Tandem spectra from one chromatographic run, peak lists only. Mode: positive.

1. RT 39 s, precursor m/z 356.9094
[80.9482, 11]
[90.9767, 100]
[220.9347, 80]
[288.9219, 34]

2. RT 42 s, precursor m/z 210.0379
[84.9598, 100]
[102.9703, 23]
[120.9808, 12]
[169.0112, 20]
[187.0219, 100]
[205.0325, 13]

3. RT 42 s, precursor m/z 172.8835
[99.0032, 11]
[122.0192, 60]
[123.9452, 7]
[128.9507, 13]
[132.0035, 16]
[146.9613, 17]
[149.9404, 12]
[150.0142, 100]
[155.0863, 23]
[172.8835, 63]

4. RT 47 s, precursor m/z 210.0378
[84.9598, 91]
[102.9702, 21]
[120.9809, 13]
[163.9766, 4]
[169.0113, 19]
[187.0218, 100]
[190.9534, 6]
[205.0324, 14]

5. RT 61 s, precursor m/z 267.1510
[112.0757, 100]
[156.0826, 29]
[267.1514, 100]

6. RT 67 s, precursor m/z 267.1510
[112.0757, 98]
[156.0827, 32]
[267.1511, 100]

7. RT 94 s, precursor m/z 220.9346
[90.9767, 100]

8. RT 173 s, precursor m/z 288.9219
[90.9767, 100]
[174.1284, 8]
[220.9346, 36]
[271.1443, 7]

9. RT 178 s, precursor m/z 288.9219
[90.9767, 100]
[220.9347, 32]
[237.9087, 4]
[271.1458, 7]

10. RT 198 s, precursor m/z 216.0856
[92.9494, 8]
[95.0488, 2]
[99.0803, 5]
[105.0699, 7]
[107.0855, 3]
[112.0754, 4]
[125.0961, 2]
[145.0760, 3]
[151.9877, 4]
[154.1220, 5]
[156.9426, 3]
[157.0258, 6]
[187.0863, 4]
[198.1482, 9]
[198.1846, 6]
[216.0851, 100]

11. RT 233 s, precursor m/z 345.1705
[158.0269, 7]
[228.1174, 9]
[229.1007, 40]
[271.1229, 7]
[288.1482, 7]
[314.1282, 100]

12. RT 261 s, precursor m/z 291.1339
[109.0648, 26]
[124.0757, 100]
[126.0548, 18]
[137.0602, 23]
[150.0912, 25]
[154.0863, 35]
[178.0861, 37]
[202.1231, 18]
[214.0866, 35]
[228.1021, 18]
[246.1122, 52]
[250.1420, 18]
[255.1386, 16]
[259.1078, 96]
[273.1220, 31]
[273.1563, 37]
[274.1083, 17]
[274.1440, 17]

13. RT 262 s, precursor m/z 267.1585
[107.0856, 8]
[119.0858, 7]
[123.0806, 7]
[133.1012, 11]
[135.0804, 11]
[145.1012, 9]
[147.1168, 8]
[161.0961, 9]
[171.1169, 7]
[179.1056, 9]
[185.1326, 8]
[189.1275, 11]
[203.1431, 9]
[207.1380, 7]
[231.1380, 21]
[249.1485, 18]
[250.1443, 7]
[267.1565, 100]

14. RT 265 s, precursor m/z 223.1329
[81.0700, 9]
[95.0491, 10]
[97.0648, 21]
[101.0233, 13]
[107.0856, 8]
[109.0648, 54]
[119.0856, 9]
[121.1012, 14]
[135.1168, 34]
[145.1011, 14]
[159.1169, 25]
[163.1117, 38]
[177.1273, 34]
[178.1227, 15]
[187.1117, 20]
[205.1218, 48]
[206.1176, 20]
[223.1307, 100]

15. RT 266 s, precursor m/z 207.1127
[95.0855, 7]
[105.0700, 8]
[107.0856, 7]
[114.0549, 12]
[119.0855, 12]
[133.1011, 8]
[137.0962, 11]
[147.1169, 8]
[148.0757, 19]
[149.0962, 12]
[161.0961, 14]
[162.0913, 24]
[165.1024, 31]
[175.0867, 27]
[189.0904, 6]
[189.1272, 8]
[190.0863, 100]
[207.1147, 74]

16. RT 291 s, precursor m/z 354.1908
[171.1168, 11]
[173.0961, 12]
[227.1431, 13]
[231.1382, 14]
[255.1380, 27]
[257.1540, 13]
[259.1336, 13]
[273.1485, 34]
[283.1329, 17]
[291.1594, 24]
[301.1436, 47]
[301.1796, 16]
[319.1179, 12]
[319.1543, 84]
[319.1902, 12]
[336.1819, 15]
[337.1280, 19]
[337.1647, 100]

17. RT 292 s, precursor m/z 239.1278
[107.0855, 42]
[109.0647, 29]
[123.0805, 45]
[133.1012, 47]
[135.0804, 33]
[137.0597, 54]
[137.0961, 32]
[147.1168, 29]
[151.1118, 38]
[161.0961, 50]
[163.0752, 47]
[175.1118, 66]
[179.1066, 62]
[181.0859, 89]
[193.1223, 71]
[203.1066, 45]
[221.1164, 84]
[239.1254, 100]

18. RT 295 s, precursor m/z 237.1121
[101.0233, 45]
[133.1012, 24]
[135.0804, 17]
[137.0961, 41]
[145.1011, 24]
[149.0962, 40]
[161.0961, 100]
[163.0754, 33]
[165.1024, 19]
[173.0961, 92]
[177.0909, 23]
[181.0495, 55]
[191.1066, 60]
[192.1369, 20]
[201.0909, 34]
[219.1015, 89]
[219.1349, 21]
[237.1103, 51]

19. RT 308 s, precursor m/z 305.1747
[119.0855, 31]
[133.1012, 69]
[145.1012, 35]
[157.1012, 41]
[159.1167, 35]
[171.1167, 35]
[203.1065, 31]
[227.1432, 45]
[241.1215, 32]
[241.1585, 40]
[245.1276, 57]
[245.1541, 40]
[259.1315, 33]
[259.1699, 36]
[269.1534, 58]
[273.1237, 32]
[287.1302, 54]
[287.1649, 100]

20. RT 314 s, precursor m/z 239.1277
[93.0699, 22]
[95.0855, 42]
[107.0855, 28]
[109.1012, 32]
[119.0854, 29]
[121.0648, 39]
[123.0804, 37]
[133.1012, 42]
[135.0803, 21]
[137.0961, 67]
[151.1118, 26]
[161.0961, 57]
[175.1117, 46]
[179.1066, 76]
[193.1221, 50]
[203.1068, 32]
[221.1172, 92]
[239.1261, 100]

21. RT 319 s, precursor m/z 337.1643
[123.0805, 8]
[145.1011, 8]
[157.1014, 8]
[161.0960, 8]
[171.1167, 9]
[213.1277, 10]
[231.1384, 9]
[245.1538, 9]
[255.1383, 10]
[259.1323, 8]
[273.1478, 15]
[281.1022, 9]
[296.1858, 10]
[301.1425, 19]
[301.1786, 8]
[319.1538, 26]
[320.1523, 14]
[337.1622, 100]

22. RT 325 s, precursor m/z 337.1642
[109.0647, 8]
[119.0856, 7]
[145.1016, 7]
[161.0963, 8]
[171.1171, 7]
[185.1328, 7]
[189.0910, 7]
[213.1273, 10]
[231.1386, 12]
[255.1380, 9]
[259.1334, 9]
[273.1487, 14]
[291.1595, 7]
[292.1544, 8]
[301.1430, 16]
[319.1543, 30]
[320.1522, 11]
[337.1621, 100]

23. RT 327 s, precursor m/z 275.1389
[110.0601, 100]
[136.0757, 13]
[159.1173, 8]
[166.0862, 16]
[173.0964, 8]
[180.1013, 12]
[187.1120, 11]
[210.9504, 15]
[211.1119, 8]
[215.1434, 7]
[228.9613, 7]
[229.1203, 14]
[230.1171, 14]
[243.1133, 22]
[257.1258, 15]
[257.1552, 11]
[258.1126, 11]
[275.1366, 78]

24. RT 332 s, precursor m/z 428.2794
[93.0703, 2]
[110.0963, 5]
[121.0651, 2]
[162.1276, 5]
[176.1437, 4]
[177.1511, 5]
[189.0915, 3]
[216.1747, 4]
[232.2058, 4]
[257.1777, 8]
[258.1855, 11]
[270.1860, 2]
[308.1776, 19]
[354.3018, 2]
[387.1397, 7]
[392.2588, 4]
[410.2693, 27]
[428.2832, 100]

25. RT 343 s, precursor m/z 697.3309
[148.1122, 5]
[178.1225, 11]
[216.1021, 5]
[238.0842, 9]
[255.1106, 100]
[446.2173, 6]
[465.2091, 8]
[492.2183, 8]
[520.2149, 23]

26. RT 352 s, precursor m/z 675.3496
[176.1071, 28]
[177.1151, 9]
[206.1171, 10]
[219.2407, 2]
[223.1476, 2]
[601.3494, 33]
[675.3499, 100]

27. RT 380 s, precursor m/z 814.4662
[204.9046, 4]
[271.7496, 3]
[276.1314, 4]
[289.1497, 8]
[293.1611, 4]
[360.1876, 8]
[361.2212, 8]
[460.2523, 14]
[473.2737, 19]
[545.3438, 41]
[677.1767, 4]
[726.4139, 57]
[770.4429, 37]
[814.4673, 100]

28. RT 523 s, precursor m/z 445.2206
[81.0701, 16]
[95.0855, 18]
[107.0857, 16]
[109.0649, 12]
[119.0854, 19]
[121.1013, 16]
[133.1010, 19]
[135.0806, 13]
[137.0967, 13]
[145.1010, 17]
[147.1167, 16]
[149.0958, 12]
[157.1012, 18]
[163.1118, 13]
[173.1322, 12]
[409.1984, 12]
[427.2099, 25]
[445.2188, 100]

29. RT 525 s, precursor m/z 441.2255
[81.0700, 14]
[95.0491, 11]
[97.0647, 13]
[107.0856, 13]
[109.0648, 13]
[109.1013, 11]
[121.1008, 13]
[133.1009, 16]
[135.1167, 10]
[157.1013, 13]
[163.1112, 10]
[171.1171, 11]
[185.1325, 12]
[253.1577, 11]
[349.2141, 11]
[423.2120, 10]
[423.2588, 10]
[441.2314, 100]

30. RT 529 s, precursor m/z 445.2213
[81.0700, 19]
[95.0856, 17]
[105.0700, 14]
[107.0855, 13]
[109.1011, 14]
[119.0857, 18]
[121.1013, 22]
[131.0858, 12]
[133.1013, 23]
[135.0805, 14]
[145.1013, 14]
[159.1171, 19]
[161.0961, 14]
[173.0962, 16]
[187.1120, 14]
[215.1430, 13]
[427.2108, 24]
[445.2172, 100]

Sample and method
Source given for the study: environmental samples
Mass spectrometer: Q Exactive
Preparation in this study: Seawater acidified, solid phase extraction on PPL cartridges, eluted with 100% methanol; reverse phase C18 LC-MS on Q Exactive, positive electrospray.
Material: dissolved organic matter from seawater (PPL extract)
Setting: oxycline
Extract: solid phase extraction (PPL), methanol
Method: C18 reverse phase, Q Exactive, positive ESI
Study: Lab ETNP 2017 and 2018
MassIVE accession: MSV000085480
